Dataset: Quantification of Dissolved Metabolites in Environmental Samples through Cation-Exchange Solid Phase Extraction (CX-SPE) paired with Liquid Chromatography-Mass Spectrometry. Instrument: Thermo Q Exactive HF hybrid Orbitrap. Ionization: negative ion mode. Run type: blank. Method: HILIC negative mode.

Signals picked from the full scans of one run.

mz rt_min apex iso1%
76.003 0.08 8.7e4 -
89.013 0.10 3.1e5 -
121.003 0.10 7.7e4 -
132.020 0.10 6.6e4 -
141.019 0.10 6.2e4 -
99.019 0.12 3.9e5 -
93.008 0.12 3.9e5 -
96.008 0.12 3.6e5 -
112.998 0.12 3.6e5 -
87.008 0.12 3.5e5 -
87.019 0.12 3.3e5 -
111.019 0.12 3.3e5 -
103.003 0.12 2.6e5 -
85.003 0.12 2.6e5 -
96.019 0.12 2.3e5 -
100.003 0.12 2.2e5 -
115.920 0.12 2.0e5 -
68.024 0.12 1.7e5 -
98.035 0.12 1.5e5 -
123.030 0.12 1.5e5 -
126.030 0.12 1.5e5 -
128.009 0.12 1.3e5 -
98.955 0.12 1.2e5 -
112.003 0.12 1.1e5 -
120.019 0.12 1.1e5 -
101.035 0.12 1.1e5 -
138.030 0.12 1.0e5 -
123.019 0.12 1.0e5 -
118.917 0.12 9.5e4 -
100.925 0.12 9.4e4 -
127.014 0.12 9.1e4 -
115.014 0.12 8.8e4 -
151.038 0.12 8.2e4 -
150.030 0.12 7.9e4 -
116.034 0.12 6.4e4 -
141.030 0.12 6.3e4 -
140.010 0.12 6.0e4 -
103.014 0.12 6.0e4 -
99.055 0.14 3.4e5 -
85.040 0.14 2.7e5 -
114.019 0.14 1.6e5 -
272.884 0.14 1.5e5 -
102.019 0.14 1.3e5 -
139.937 0.14 1.3e5 -
110.071 0.14 1.1e5 -
173.056 0.14 1.0e5 -
328.017 0.14 8.6e4 -
136.948 0.14 8.5e4 -
112.039 0.14 8.4e4 -
136.942 0.14 8.3e4 -
172.998 0.14 8.0e4 -
200.986 0.14 7.4e4 -
347.004 0.14 5.7e4 -
115.003 0.15 2.2e5 -
195.906 0.15 1.6e5 -
112.985 0.15 1.2e5 -
165.019 0.15 9.4e4 -
196.065 0.15 8.4e4 -
167.836 0.15 7.0e4 -
169.834 0.15 7.0e4 -
192.911 0.15 5.4e4 -
178.054 0.17 4.7e4 -
125.035 0.18 1.8e5 -
111.055 0.20 3.4e5 -
123.067 0.20 2.1e5 -
202.073 0.20 1.9e5 -
113.035 0.20 1.6e5 -
104.024 0.20 1.5e5 -
79.029 0.20 1.4e5 -
127.050 0.20 1.4e5 -
94.029 0.20 1.3e5 -
176.083 0.20 1.0e5 -
140.046 0.20 9.3e4 -
191.057 0.20 8.7e4 -
201.089 0.20 8.4e4 -
151.051 0.20 7.0e4 -
152.082 0.20 6.8e4 -
115.050 0.20 6.2e4 -
223.074 0.20 5.9e4 -
226.010 0.20 5.7e4 -
197.083 0.20 5.3e4 -
154.062 0.20 5.2e4 -
176.046 0.20 5.1e4 -
232.084 0.20 5.1e4 -
179.094 0.20 4.9e4 -
180.078 0.20 4.9e4 -
182.047 0.20 4.9e4 -
214.110 0.20 4.8e4 -
177.042 0.20 4.7e4 -
217.085 0.20 4.7e4 -
114.935 0.22 4.0e5 -
61.002 0.22 1.2e5 -
172.051 0.25 6.7e4 -
240.089 0.25 4.9e4 -
61.027 0.27 4.7e4 -
122.035 0.28 3.4e5 -
76.987 0.28 2.0e5 -
144.975 0.28 6.8e4 -
93.020 0.28 5.8e4 -
108.045 0.28 4.7e4 -
